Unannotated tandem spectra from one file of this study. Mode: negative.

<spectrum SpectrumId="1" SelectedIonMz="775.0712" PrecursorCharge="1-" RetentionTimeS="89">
<MZ>78.958 92.927 94.924 96.959 96.968 134.046 193.061 300.999 301.033 306.144 326.040 328.060 567.343</MZ>
<RelativeIntensity>100 45 33 15 28 31 10 18 14 19 29 41 10</RelativeIntensity>
</spectrum>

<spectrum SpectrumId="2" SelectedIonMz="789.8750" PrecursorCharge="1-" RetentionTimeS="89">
<MZ>78.958 87.008 92.927 94.924 96.959 96.968 116.972 134.045 166.213 300.999 301.039 346.054 453.959 588.488</MZ>
<RelativeIntensity>100 9 44 32 16 27 10 39 8 18 15 10 9 9</RelativeIntensity>
</spectrum>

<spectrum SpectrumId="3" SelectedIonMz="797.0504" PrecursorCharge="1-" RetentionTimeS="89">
<MZ>78.958 92.927 94.924 96.959 96.968 134.046 141.016 237.092 300.999 301.033 304.940 306.138 326.040 328.059</MZ>
<RelativeIntensity>100 67 48 20 29 34 59 25 18 23 17 21 22 26</RelativeIntensity>
</spectrum>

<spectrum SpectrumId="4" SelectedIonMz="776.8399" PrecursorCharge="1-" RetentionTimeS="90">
<MZ>78.958 89.023 92.927 94.924 96.958 96.968 134.046 158.925 222.060 246.856 292.812 301.039 309.811 324.799</MZ>
<RelativeIntensity>100 9 51 30 15 22 21 12 8 7 13 19 19 14</RelativeIntensity>
</spectrum>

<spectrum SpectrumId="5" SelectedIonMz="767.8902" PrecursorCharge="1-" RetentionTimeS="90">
<MZ>78.958 92.927 94.924 96.959 96.968 134.046 190.185 300.999 301.033 346.054 429.990</MZ>
<RelativeIntensity>100 40 25 13 19 30 8 11 13 8 10</RelativeIntensity>
</spectrum>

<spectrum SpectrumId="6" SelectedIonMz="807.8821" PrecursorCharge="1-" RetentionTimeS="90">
<MZ>78.958 92.927 94.924 96.959 96.968 116.927 134.045 300.865 301.033 322.847 346.054 402.807 424.793 691.836</MZ>
<RelativeIntensity>100 39 23 18 21 8 35 8 19 13 11 9 10 9</RelativeIntensity>
</spectrum>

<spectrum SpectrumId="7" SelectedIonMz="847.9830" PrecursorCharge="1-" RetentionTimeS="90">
<MZ>78.958 92.927 92.933 94.924 96.968 133.843 134.046 301.016 332.805 347.899 349.809 532.110 583.326</MZ>
<RelativeIntensity>100 68 11 37 32 10 47 35 18 12 18 14 12</RelativeIntensity>
</spectrum>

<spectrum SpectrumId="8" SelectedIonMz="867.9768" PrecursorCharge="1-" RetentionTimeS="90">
<MZ>78.958 92.927 94.924 96.920 96.959 96.968 98.922 99.973 134.046 198.916 221.964 301.016 312.949 364.851</MZ>
<RelativeIntensity>100 41 30 9 14 28 9 11 31 12 8 30 15 12</RelativeIntensity>
</spectrum>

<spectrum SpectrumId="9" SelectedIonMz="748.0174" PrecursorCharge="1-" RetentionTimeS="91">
<MZ>78.958 92.927 94.924 96.959 96.968 134.046 180.907 198.916 238.909 240.928 262.908 282.038 301.005 401.993</MZ>
<RelativeIntensity>100 23 11 9 23 13 12 23 10 19 13 10 9 13</RelativeIntensity>
</spectrum>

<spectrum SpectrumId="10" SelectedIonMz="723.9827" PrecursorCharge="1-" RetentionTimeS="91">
<MZ>78.958 92.927 94.924 96.959 96.968 134.046 245.091 292.806 301.022 309.811 310.820 322.847 324.798 558.894</MZ>
<RelativeIntensity>100 49 31 22 28 24 14 24 29 19 12 14 37 15</RelativeIntensity>
</spectrum>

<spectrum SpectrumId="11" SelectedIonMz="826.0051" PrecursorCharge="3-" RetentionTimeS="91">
<MZ>292.811 301.011 309.811 310.820 323.027 324.798 346.054 384.817 446.777 486.766 526.748 558.895 588.718 690.665</MZ>
<RelativeIntensity>41 20 21 16 10 44 11 17 10 11 10 100 9 11</RelativeIntensity>
</spectrum>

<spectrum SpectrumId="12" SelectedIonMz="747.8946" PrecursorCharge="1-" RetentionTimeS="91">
<MZ>78.958 92.927 94.924 96.959 96.968 134.046 198.919 210.999 238.909 240.927 262.908 282.038 301.033 402.001</MZ>
<RelativeIntensity>100 28 17 10 26 14 23 10 9 24 16 15 9 19</RelativeIntensity>
</spectrum>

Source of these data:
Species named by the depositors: Rattus norvegicus
Mass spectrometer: Thermo Q Exactive HF-X Orbitrap
Preparation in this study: Cells washed with PBS, quenched in methanol, extracted with methanol:water 4:1 by freeze-thaw, reconstituted in methanol:water 7:3. HSS T3 reversed-phase UPLC, Q Exactive HF-X, positive and negative ESI, full scan m/z 75-1000 with data-dependent MS2.
Sample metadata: method: negative ion mode, reversed phase HSS T3; chromatography: Reversed phase; ACQUITY UPLC HSS T3 (100 x 2.1mm,1.8um); material: Rat H9C2 cell line
Study: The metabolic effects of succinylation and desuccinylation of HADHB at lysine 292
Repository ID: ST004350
